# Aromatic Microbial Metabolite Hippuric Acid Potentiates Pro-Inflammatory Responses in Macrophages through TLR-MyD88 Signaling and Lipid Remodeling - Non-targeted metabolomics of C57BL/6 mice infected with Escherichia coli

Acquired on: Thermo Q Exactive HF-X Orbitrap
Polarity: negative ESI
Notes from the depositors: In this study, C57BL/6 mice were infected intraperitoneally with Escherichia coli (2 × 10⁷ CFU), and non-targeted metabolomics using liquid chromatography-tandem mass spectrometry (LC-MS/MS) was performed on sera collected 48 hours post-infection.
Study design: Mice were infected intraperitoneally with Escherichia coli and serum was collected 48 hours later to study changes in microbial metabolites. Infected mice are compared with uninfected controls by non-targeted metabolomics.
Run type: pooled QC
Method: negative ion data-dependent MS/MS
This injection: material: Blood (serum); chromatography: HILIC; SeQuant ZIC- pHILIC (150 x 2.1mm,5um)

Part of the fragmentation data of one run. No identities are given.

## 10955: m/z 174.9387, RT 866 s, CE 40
<mass>156.9462 78.9590</mass>
<intensity>999 436</intensity>

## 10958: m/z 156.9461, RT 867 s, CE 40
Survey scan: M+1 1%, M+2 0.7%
<mass>78.9590 156.9461 138.9359</mass>
<intensity>999 814 13</intensity>

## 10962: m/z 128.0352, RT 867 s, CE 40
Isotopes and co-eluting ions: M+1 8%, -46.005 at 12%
<mass>128.0352 104.6263 59.4874</mass>
<intensity>999 480 476</intensity>

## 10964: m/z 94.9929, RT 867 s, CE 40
<mass>76.9700 78.9590 94.9910</mass>
<intensity>999 145 72</intensity>

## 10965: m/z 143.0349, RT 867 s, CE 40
<mass>102.4182 66.7178 67.0869 52.8797 65.1822</mass>
<intensity>999 987 945 933 928</intensity>

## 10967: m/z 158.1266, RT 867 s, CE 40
<mass>78.9590 158.1272 80.9635 79.9634 130.0661 98.9238</mass>
<intensity>999 334 114 89 52 48</intensity>

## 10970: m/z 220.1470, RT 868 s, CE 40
<mass>220.1473 205.1236 148.0530 60.0612</mass>
<intensity>999 290 59 15</intensity>

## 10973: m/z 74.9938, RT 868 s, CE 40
<mass>74.9944 59.9671 74.9900 53.8862</mass>
<intensity>999 499 272 45</intensity>

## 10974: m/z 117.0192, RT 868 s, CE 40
<mass>99.9258 50.0059</mass>
<intensity>999 20</intensity>

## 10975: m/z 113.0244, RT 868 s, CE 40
<mass>68.9958 68.7127 94.0395</mass>
<intensity>999 244 230</intensity>

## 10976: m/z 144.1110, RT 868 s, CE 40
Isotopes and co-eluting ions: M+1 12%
<mass>99.9253 144.1115 66.7908 88.0977</mass>
<intensity>999 595 474 468</intensity>

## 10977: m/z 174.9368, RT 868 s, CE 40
<mass>156.9461 78.9590</mass>
<intensity>999 403</intensity>

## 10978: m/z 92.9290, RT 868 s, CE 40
<mass>92.9289 65.0396 74.9907 76.9875 73.0113</mass>
<intensity>999 845 317 305 132</intensity>

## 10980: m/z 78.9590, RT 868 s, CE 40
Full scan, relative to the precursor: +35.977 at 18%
<mass>78.9590 62.9639</mass>
<intensity>999 6</intensity>

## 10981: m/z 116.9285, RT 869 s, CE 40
<mass>100.9259 68.0581</mass>
<intensity>999 45</intensity>

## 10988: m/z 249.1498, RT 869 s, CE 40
<mass>78.9591 231.8742 216.8510 232.8727 217.8483 244.8576 178.0508 69.9138</mass>
<intensity>999 944 541 296 194 188 136 92</intensity>

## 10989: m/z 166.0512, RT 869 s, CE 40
<mass>166.0542 79.9573 80.9651 136.0532 68.9957 150.0099 51.0364</mass>
<intensity>999 562 32 32 25 17 11</intensity>

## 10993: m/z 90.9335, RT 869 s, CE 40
<mass>74.9908 90.9335 59.9671 75.9622</mass>
<intensity>999 335 61 25</intensity>

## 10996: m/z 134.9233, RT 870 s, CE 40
<mass>90.9334</mass>
<intensity>999</intensity>

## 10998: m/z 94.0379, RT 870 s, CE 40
<mass>94.0379 76.9699 66.0349 79.3109 88.3532 53.2887</mass>
<intensity>999 142 66 36 35 32</intensity>

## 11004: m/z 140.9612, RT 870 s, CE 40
<mass>96.9599 70.8931 67.7701 100.7358 74.6040 56.6982</mass>
<intensity>999 576 479 469 457 450</intensity>

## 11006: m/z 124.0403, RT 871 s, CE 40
<mass>124.0404 80.0582 61.8857</mass>
<intensity>999 379 337</intensity>

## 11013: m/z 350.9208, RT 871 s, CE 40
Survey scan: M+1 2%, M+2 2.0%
<mass>174.9567 156.9461 78.9590 304.2553 198.8221</mass>
<intensity>999 795 199 30 10</intensity>

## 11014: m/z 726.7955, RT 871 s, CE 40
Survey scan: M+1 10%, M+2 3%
<mass>374.8680 356.8571 550.8276 278.8683 156.9468 276.8890 304.2493 338.8587 78.9591 355.9030 221.9332 128.9637 357.2301</mass>
<intensity>999 431 189 162 100 63 63 60 45 40 35 34 30</intensity>

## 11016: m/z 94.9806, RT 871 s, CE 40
<mass>77.9696 85.0886 83.6557 59.7966 56.1095 90.2012 67.1911 54.7977 78.9591 51.2786</mass>
<intensity>999 56 55 51 51 50 49 48 47 44</intensity>

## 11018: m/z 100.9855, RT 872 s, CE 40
<mass>69.7902 66.5775 96.1404</mass>
<intensity>999 895 820</intensity>

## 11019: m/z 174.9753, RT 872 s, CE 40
<mass>156.9461 78.9590</mass>
<intensity>999 437</intensity>

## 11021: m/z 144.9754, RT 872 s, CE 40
<mass>92.6668 60.0863 51.9248 79.4739 113.3224 66.3661 60.1625</mass>
<intensity>999 994 856 819 785 767 690</intensity>

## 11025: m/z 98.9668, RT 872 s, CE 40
<mass>57.4985 85.2383 75.3503</mass>
<intensity>999 859 855</intensity>

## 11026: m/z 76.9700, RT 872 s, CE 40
<mass>76.9700 59.9671 59.9851</mass>
<intensity>999 25 13</intensity>
